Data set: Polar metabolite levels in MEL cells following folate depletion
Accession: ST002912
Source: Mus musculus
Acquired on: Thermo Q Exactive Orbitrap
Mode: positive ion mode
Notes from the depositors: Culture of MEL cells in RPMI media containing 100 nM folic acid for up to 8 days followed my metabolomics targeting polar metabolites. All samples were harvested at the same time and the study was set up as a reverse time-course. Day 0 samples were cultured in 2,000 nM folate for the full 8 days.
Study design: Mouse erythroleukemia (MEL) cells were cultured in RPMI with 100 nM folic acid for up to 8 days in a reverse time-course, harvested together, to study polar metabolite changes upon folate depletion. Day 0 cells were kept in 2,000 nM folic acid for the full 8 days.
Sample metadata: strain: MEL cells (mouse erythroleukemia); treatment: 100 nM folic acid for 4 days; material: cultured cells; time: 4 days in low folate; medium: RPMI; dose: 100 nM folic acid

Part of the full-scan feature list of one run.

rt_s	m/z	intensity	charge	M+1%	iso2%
461	204.063	1.8e5	-	-	-
461	371.128	1.7e5	-	-	-
461	171.075	1.4e5	-	-	-
461	288.203	1.2e5	-	-	-
461	304.150	1.1e5	-	-	-
461	142.096	1.0e5	-	-	-
461	349.160	9.8e4	-	-	-
461	437.345	9.7e4	-	-	-
461	172.120	9.5e4	-	-	-
461	194.113	9.4e4	-	-	-
461	311.149	9.3e4	-	-	-
461	444.141	9.0e4	-	-	-
461	432.387	8.0e4	-	-	-
461	148.025	7.7e4	-	-	-
461	424.363	7.4e4	-	-	-
461	432.237	7.3e4	-	-	-
461	316.284	7.1e4	-	-	-
461	170.081	7.1e4	-	-	-
461	269.211	6.6e4	-	-	-
461	220.037	6.3e4	-	-	-
461	238.180	5.6e4	-	-	-
461	101.107	5.5e4	-	-	-
462	286.212	5.6e4	-	-	-
463	156.074	2.2e5	-	-	-
463	127.076	2.1e5	-	-	-
463	226.045	1.7e5	-	-	-
463	173.081	1.5e5	-	-	-
463	170.092	1.4e5	-	-	-
463	223.101	1.2e5	-	-	-
463	255.008	1.1e5	-	-	-
463	183.078	1.1e5	-	-	-
463	189.087	1.1e5	-	-	-
463	116.107	1.0e5	-	-	-
463	182.088	9.5e4	-	-	-
463	158.118	8.8e4	-	-	-
463	160.097	8.2e4	-	-	-
463	142.123	8.0e4	-	-	-
463	373.124	7.4e4	-	-	-
463	260.197	7.4e4	-	-	-
463	147.076	5.7e4	-	-	-
463	261.055	5.6e4	-	-	-
463	227.102	5.5e4	-	-	-
465	268.085	4.0e5	1	9	-
465	364.117	1.8e5	1	20	-
465	263.123	1.2e5	-	-	-
465	331.161	1.1e5	-	-	-
465	413.198	1.0e5	-	-	-
465	268.159	1.0e5	-	-	-
465	348.140	8.7e4	-	-	-
465	236.998	8.6e4	-	-	-
465	227.175	8.5e4	-	-	-
465	211.200	7.2e4	-	-	-
465	251.981	6.7e4	-	-	-
465	244.118	6.1e4	-	-	-
468	308.134	9.5e4	1	31	-
468	188.092	8.0e4	-	-	-
468	143.082	7.0e4	-	-	-
468	159.169	5.9e4	-	-	-
470	708.512	1.6e5	-	-	-
470	435.208	7.5e4	-	-	-
470	576.410	7.0e4	-	-	-
470	620.436	5.9e4	-	-	-
472	939.637	8.3e4	-	-	-
472	242.077	7.0e4	-	-	-
475	163.116	7.6e5	-	-	-
475	405.570	2.5e5	-	-	-
475	235.129	2.3e5	-	-	-
475	224.059	2.0e5	-	-	-
475	369.213	1.9e5	-	-	-
475	832.109	1.5e5	1	44	-
475	217.155	1.5e5	-	-	-
475	168.138	1.4e5	-	-	-
475	186.149	1.2e5	-	-	-
475	128.953	1.0e5	-	-	-
475	709.515	9.6e4	-	-	-
475	647.458	9.3e4	-	-	-
475	259.238	8.6e4	-	-	-
475	162.105	8.0e4	-	-	-
475	149.014	7.8e4	-	-	-
475	247.057	7.2e4	-	-	-
475	274.257	7.0e4	-	-	-
475	207.124	6.4e4	-	-	-
475	336.326	6.4e4	-	-	-
475	187.126	5.8e4	-	-	-
475	254.175	5.7e4	-	-	-
475	112.051	5.5e4	-	-	-
475	302.136	5.4e4	-	-	-
476	416.554	1.7e5	2	55	-
476	417.209	1.5e5	1	23	-
476	359.204	6.5e4	-	-	-
477	138.055	2.4e5	-	-	-
477	212.212	1.6e5	-	-	-
477	261.144	1.3e5	-	-	-
477	218.113	1.2e5	-	-	-
477	257.027	1.2e5	-	-	-
477	241.059	9.4e4	-	-	-
477	168.066	7.9e4	-	-	-
477	198.112	7.9e4	-	-	-
477	356.243	7.2e4	-	-	-
477	146.117	6.9e4	-	-	-
